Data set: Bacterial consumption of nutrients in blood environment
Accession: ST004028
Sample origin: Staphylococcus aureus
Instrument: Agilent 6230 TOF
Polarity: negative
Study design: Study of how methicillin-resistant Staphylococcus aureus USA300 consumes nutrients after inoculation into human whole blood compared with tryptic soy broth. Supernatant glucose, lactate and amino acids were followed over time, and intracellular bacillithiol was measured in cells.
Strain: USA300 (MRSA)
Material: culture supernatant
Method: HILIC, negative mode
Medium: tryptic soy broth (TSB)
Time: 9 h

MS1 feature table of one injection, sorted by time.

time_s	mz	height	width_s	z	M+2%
992	308.936	5.5e3	88	-	-
995	1021.654	8.1e3	13	-	-
997	170.865	1.2e4	17	-	-
1000	357.012	7.8e3	11	-	-
1003	366.918	5.9e3	53	-	-
1006	222.882	5.4e3	21	-	-
1007	154.890	7.6e3	25	-	-
1008	103.972	5.3e3	98	-	-
1009	90.139	1.1e4	7	-	-
1013	1037.998	7.2e3	10	-	-
1013	357.019	6.6e3	10	-	-
1013	289.947	5.3e3	97	-	-
1014	211.931	6.7e3	142	-	-
1014	298.897	5.9e3	58	-	-
1015	357.013	7.5e3	30	-	-
1017	1022.559	6.0e3	10	-	-
1019	1021.632	7.8e3	4	-	-
1023	111.872	8.9e3	6	-	-
1023	1021.615	7.8e3	8	-	-
1024	414.969	8.4e3	78	-	-
1024	246.927	8.3e3	32	-	-
1024	206.973	5.7e3	14	-	-
1026	1022.792	5.5e3	7	-	-
1027	258.817	5.6e3	14	-	-
1027	212.841	5.6e3	43	-	-
1031	222.877	5.9e3	14	-	-
1033	90.139	1.1e4	8	-	-
1038	1021.620	7.9e3	14	-	-
1038	246.925	6.9e3	14	-	-
1045	111.870	8.6e3	13	-	-
1047	1021.644	8.0e3	6	-	-
1047	1038.002	6.9e3	29	-	-
1047	246.928	6.1e3	13	-	-
1049	170.865	1.5e4	294	-	-
1054	90.139	1.2e4	16	-	-
1059	222.875	5.9e3	11	-	-
1061	191.854	6.4e3	261	-	-
1062	246.926	7.6e3	105	-	-
1063	235.032	6.8e3	292	-	-
1064	172.862	1.1e4	335	-	-
1064	357.010	7.2e3	57	-	-
1065	280.831	5.8e3	87	-	-
1066	366.919	6.2e3	34	-	-
1067	212.843	6.0e3	79	-	-
1068	1021.617	8.4e3	11	-	-
1068	111.867	8.1e3	8	-	-
1068	240.954	7.7e3	17	-	-
1073	90.137	1.1e4	16	-	-
1078	346.895	5.7e3	20	-	-
1080	240.955	7.4e3	11	-	-
1080	289.947	5.4e3	69	-	-
1085	212.841	5.8e3	9	-	-
1090	111.864	8.5e3	6	-	-
1090	222.877	5.3e3	11	-	-
1093	154.972	5.4e3	71	-	-
1094	63.985	1.1e4	580	-	-
1094	1022.797	6.1e3	9	-	-
1095	204.970	5.6e3	77	-	-
1096	240.955	6.8e3	10	-	-
1096	296.907	6.7e3	6	-	-
1098	264.935	7.0e3	250	-	-
1100	296.902	7.9e3	13	-	-
1100	165.836	5.6e3	137	-	-
1100	298.896	5.3e3	42	-	-
1105	111.870	8.3e3	7	-	-
1105	211.931	6.0e3	56	-	-
1106	90.134	1.2e4	6	-	-
1107	366.920	6.3e3	15	-	-
1108	1021.633	7.7e3	11	-	-
1114	296.906	8.1e3	20	-	-
1117	288.859	8.7e3	372	-	-
1119	154.890	7.1e3	7	-	-
1120	235.032	5.9e3	102	-	-
1120	346.905	5.3e3	16	-	-
1124	137.007	6.6e3	191	-	-
1127	111.866	8.2e3	14	-	-
1128	154.886	8.2e3	102	-	-
1134	90.138	1.1e4	6	-	-
1136	1037.998	7.3e3	132	-	-
1138	296.901	7.4e3	32	-	-
1140	90.135	1.1e4	8	-	-
1140	366.920	6.5e3	54	-	-
1144	211.934	5.7e3	11	-	-
1152	298.895	5.5e3	41	-	-
1153	90.135	1.1e4	20	-	-
1153	296.907	7.2e3	11	-	-
1155	240.952	7.6e3	122	-	-
1156	246.929	6.5e3	8	-	-
1157	1021.607	7.6e3	12	-	-
1157	346.901	5.3e3	51	-	-
1159	154.884	7.8e3	12	-	-
1164	222.874	6.6e3	6	-	-
1165	357.006	7.1e3	6	-	-
1168	296.902	7.5e3	16	-	-
1176	222.875	5.4e3	9	-	-
1177	90.139	1.1e4	8	-	-
1180	211.931	5.3e3	19	-	-
1181	280.830	6.0e3	172	-	-
1182	346.906	5.5e3	14	-	-
1186	366.922	6.8e3	14	-	-
1186	298.898	5.4e3	21	-	-
1187	280.832	5.7e3	9	-	-
1190	154.972	5.6e3	295	-	-
1192	211.933	7.0e3	10	-	-
1194	1037.999	7.3e3	60	-	-
1194	103.972	5.6e3	130	-	-
1195	222.873	6.3e3	72	-	-
1200	296.903	8.5e3	52	-	-
1201	489.017	5.9e3	67	-	-
1209	266.803	6.5e3	390	-	-
1209	346.907	5.5e3	7	-	-
1213	137.008	5.7e3	22	-	-
1217	90.137	1.1e4	21	-	-
1217	246.926	6.3e3	56	-	-
1221	154.885	8.3e3	34	-	-
1222	1021.647	8.0e3	26	-	-
1224	346.906	5.5e3	23	-	-
1229	280.937	6.1e3	47	-	-
1229	489.014	6.0e3	10	-	-
1232	298.892	5.8e3	8	-	-
1233	414.967	8.1e3	7	-	-
1234	1022.790	5.7e3	13	-	-
1236	212.927	5.4e3	56	-	-
1237	111.870	8.4e3	9	-	-
1239	240.954	6.8e3	29	-	-
1241	246.926	7.2e3	20	-	-
1242	164.917	6.5e3	19	-	-
1247	333.079	5.8e3	256	-	-
1250	366.920	7.3e3	107	-	-
1250	1037.995	6.9e3	10	-	-
1250	346.904	5.3e3	12	-	-
1251	212.842	6.8e3	234	-	-
1251	240.953	6.1e3	43	-	-
1253	246.925	5.4e3	8	-	-
1254	154.886	8.8e3	37	-	-
1256	296.904	7.9e3	22	-	-
1258	235.031	6.6e3	93	-	-
1258	280.829	5.9e3	59	-	-
1260	489.014	5.8e3	11	-	-
1260	103.973	5.3e3	57	-	-
1261	296.899	7.5e3	10	-	-
1265	246.928	5.9e3	19	-	-
1267	298.895	5.3e3	59	-	-
1269	90.135	1.1e4	19	-	-
1273	296.906	7.4e3	8	-	-
1276	289.947	6.6e3	149	-	-
1278	222.873	5.5e3	26	-	-
1282	296.903	7.4e3	19	-	-
1289	357.005	8.3e3	126	-	-
1294	164.919	6.4e3	25	-	-
1297	489.018	6.1e3	49	-	-
1297	240.954	5.3e3	10	-	-
1299	211.931	7.5e3	156	-	-
1300	154.886	8.4e3	64	-	-
1300	366.919	7.3e3	67	-	-
1307	246.926	5.8e3	59	-	-
1308	296.903	8.5e3	9	-	-
1308	164.921	6.2e3	6	-	-
1309	1021.639	8.2e3	14	-	-
1309	1038.000	8.0e3	55	-	-
1309	298.895	5.3e3	55	-	-
1311	90.135	1.1e4	12	-	-
1312	442.902	5.5e3	333	-	-
1314	222.873	6.5e3	54	-	-
1317	296.906	7.5e3	9	-	-
1320	90.139	1.1e4	12	-	-
1320	357.006	6.7e3	32	-	-
1320	212.928	6.4e3	84	-	-
1320	280.828	6.3e3	12	-	-
1320	346.900	6.2e3	10	-	-
1323	240.950	5.7e3	6	-	-
1330	192.940	1.3e4	385	-	-
1330	346.904	5.7e3	24	-	-
1331	296.902	8.4e3	19	-	-
1335	240.953	6.0e3	45	-	-
1338	212.931	6.0e3	10	-	-
1340	90.140	1.0e4	11	-	-
1341	172.861	7.5e3	64	-	-
1345	111.868	8.4e3	13	-	-
1345	164.919	6.6e3	43	-	-
1346	90.137	1.1e4	14	-	-
1346	1021.617	8.3e3	13	-	-
1348	212.927	5.9e3	22	-	-
1354	489.017	6.0e3	33	-	-
1360	414.966	8.1e3	6	-	-
1363	296.902	8.1e3	6	-	-
1363	222.871	6.0e3	12	-	-
1366	90.137	1.2e4	11	-	-
1370	289.947	6.5e3	67	-	-
1372	357.005	7.8e3	53	-	-
1372	296.908	7.2e3	16	-	-
1374	489.023	6.7e3	57	-	-
1374	1037.986	6.7e3	7	-	-
1375	346.905	6.6e3	34	-	-
1375	164.919	6.1e3	23	-	-
1377	1021.638	8.5e3	27	-	-
1381	296.902	7.8e3	43	-	-
1381	154.888	6.9e3	8	-	-
1388	90.133	1.1e4	11	-	-
1389	211.931	7.1e3	26	-	-
1393	212.929	5.9e3	59	-	-
1397	289.945	5.7e3	21	-	-
1399	90.137	1.1e4	10	-	-
1401	240.954	6.3e3	48	-	-
1402	346.903	5.8e3	8	-	-
1404	164.919	6.0e3	16	-	-
1405	1021.636	8.2e3	18	-	-
1414	296.908	6.9e3	9	-	-
1415	346.904	6.0e3	17	-	-
1431	164.921	5.9e3	14	-	-
